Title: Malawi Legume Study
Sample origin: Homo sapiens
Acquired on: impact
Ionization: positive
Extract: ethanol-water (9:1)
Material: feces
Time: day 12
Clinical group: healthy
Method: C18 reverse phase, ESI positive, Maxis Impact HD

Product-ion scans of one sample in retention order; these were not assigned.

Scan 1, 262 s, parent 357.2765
<peaks>
357.2733  1.000
221.1541  0.168
355.2804  0.158
133.1006  0.155
149.1316  0.146
305.9646  0.139
128.0784  0.136
217.1116  0.127
275.1864  0.127
289.9657  0.111
293.3192  0.111
140.0005  0.104
204.1502  0.104
244.1496  0.101
296.0568  0.101
337.2049  0.098
341.2472  0.098
304.9279  0.095
222.9245  0.089
263.2045  0.089
316.2280  0.089
331.0005  0.085
</peaks>

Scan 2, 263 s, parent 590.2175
<peaks>
133.0855  1.000
177.1103  0.708
89.0613  0.695
102.0684  0.328
124.0804  0.277
146.0936  0.250
221.1371  0.228
80.0569  0.135
168.1061  0.122
87.0458  0.118
155.0987  0.114
199.1223  0.103
144.0793  0.101
188.0999  0.097
117.0904  0.080
166.0895  0.071
175.0889  0.068
265.1649  0.066
111.0742  0.056
569.3193  0.056
243.1484  0.055
131.0705  0.054
</peaks>

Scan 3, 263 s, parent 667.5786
<peaks>
89.0617  1.000
133.0854  0.636
177.1116  0.603
221.1356  0.387
124.0804  0.344
155.0985  0.314
87.0464  0.273
146.0923  0.269
102.0684  0.262
199.1236  0.177
622.0319  0.127
168.1058  0.109
210.1154  0.107
243.1471  0.104
90.0631  0.091
188.0995  0.083
166.0907  0.082
80.0553  0.076
117.0915  0.071
190.1208  0.069
131.0723  0.067
265.1610  0.063
</peaks>

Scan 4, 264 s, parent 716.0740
<peaks>
89.0612  1.000
133.0850  0.634
177.1086  0.308
146.0923  0.234
124.0815  0.211
175.0939  0.190
199.1242  0.186
144.0721  0.178
716.0762  0.178
117.0912  0.163
102.0695  0.159
265.1643  0.151
188.0977  0.149
295.8319  0.140
166.0878  0.130
113.0575  0.119
714.4109  0.119
87.0469  0.115
244.1509  0.115
287.1880  0.115
302.1597  0.115
335.7831  0.113
</peaks>

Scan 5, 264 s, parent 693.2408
<peaks>
89.0614  1.000
133.0868  0.866
177.1107  0.762
146.0932  0.442
155.0974  0.438
102.0683  0.324
87.0447  0.281
199.1223  0.272
117.0906  0.260
221.1346  0.246
168.1028  0.230
124.0815  0.219
80.0550  0.146
243.1392  0.131
309.1843  0.123
188.1012  0.117
614.7004  0.094
373.1924  0.092
144.0759  0.084
401.0574  0.083
643.9292  0.083
353.2172  0.081
</peaks>

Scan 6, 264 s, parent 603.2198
<peaks>
133.0853  1.000
89.0606  0.747
177.1095  0.576
124.0804  0.493
102.0684  0.405
146.0921  0.369
80.0567  0.334
155.0984  0.259
168.1050  0.254
199.1214  0.238
166.0899  0.148
221.1372  0.144
87.0461  0.143
144.0760  0.142
210.1163  0.107
232.1253  0.102
117.0931  0.099
188.1015  0.093
131.0728  0.085
164.1038  0.073
243.1460  0.069
415.2477  0.067
</peaks>

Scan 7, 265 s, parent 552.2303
<peaks>
89.0613  1.000
177.1107  0.498
146.0975  0.480
133.0856  0.374
102.0680  0.346
413.2356  0.333
168.1048  0.252
188.1021  0.250
199.1222  0.225
511.1985  0.222
144.0741  0.197
529.1920  0.192
80.0583  0.184
166.0858  0.162
431.2509  0.151
107.0661  0.146
124.0790  0.141
90.0637  0.136
388.7224  0.134
196.0843  0.131
447.2322  0.131
207.0526  0.109
</peaks>

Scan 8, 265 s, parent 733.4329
<peaks>
133.0879  1.000
89.0620  0.720
124.0801  0.625
177.1091  0.598
146.0930  0.453
102.0678  0.429
80.0551  0.291
168.1035  0.270
730.9182  0.257
221.1308  0.213
552.5035  0.196
689.2271  0.179
219.1157  0.176
584.5532  0.166
707.3562  0.166
475.9976  0.162
579.5582  0.159
138.1465  0.155
157.0941  0.145
733.4435  0.145
273.8510  0.142
155.0963  0.139
</peaks>

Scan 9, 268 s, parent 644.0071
<peaks>
644.0056  1.000
641.0016  0.199
602.0123  0.158
117.0918  0.121
221.1287  0.109
353.6971  0.109
599.9421  0.109
203.0918  0.092
133.0851  0.086
327.1992  0.086
641.4933  0.084
165.0894  0.082
175.0931  0.082
239.1762  0.078
389.2043  0.078
255.1420  0.076
549.5791  0.074
177.1099  0.072
219.1283  0.072
547.0798  0.072
248.8705  0.070
245.1171  0.066
</peaks>

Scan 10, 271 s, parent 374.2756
<peaks>
355.2614  1.000
356.2648  0.313
239.1781  0.096
374.2761  0.088
245.1530  0.076
213.1623  0.069
254.2000  0.063
227.1768  0.060
337.2492  0.060
145.1006  0.057
159.1157  0.054
185.1312  0.052
255.2065  0.048
199.1465  0.045
357.2678  0.040
133.1015  0.038
131.0858  0.036
157.0994  0.035
273.1821  0.034
161.1301  0.033
227.1414  0.032
319.2399  0.028
</peaks>

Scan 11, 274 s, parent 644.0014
<peaks>
644.0110  1.000
640.9996  0.122
87.0438  0.118
117.0928  0.118
144.0794  0.099
155.1013  0.099
260.1420  0.086
290.1588  0.086
89.0605  0.084
133.0837  0.084
602.0155  0.082
347.7580  0.077
146.0864  0.073
485.2150  0.073
573.4179  0.073
80.0545  0.069
235.0143  0.067
301.1185  0.067
524.4306  0.067
548.4796  0.067
608.5023  0.067
85.0330  0.060
</peaks>

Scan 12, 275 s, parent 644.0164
<peaks>
644.0109  1.000
602.0171  0.194
133.0858  0.190
641.0038  0.174
603.0247  0.092
610.0372  0.089
627.8293  0.080
80.0562  0.073
146.0971  0.073
557.5342  0.071
279.8097  0.066
183.0051  0.060
131.0903  0.059
195.1138  0.059
227.1198  0.059
455.9992  0.059
553.5280  0.059
164.9996  0.057
309.8344  0.057
401.0595  0.057
124.0836  0.055
395.0237  0.053
</peaks>
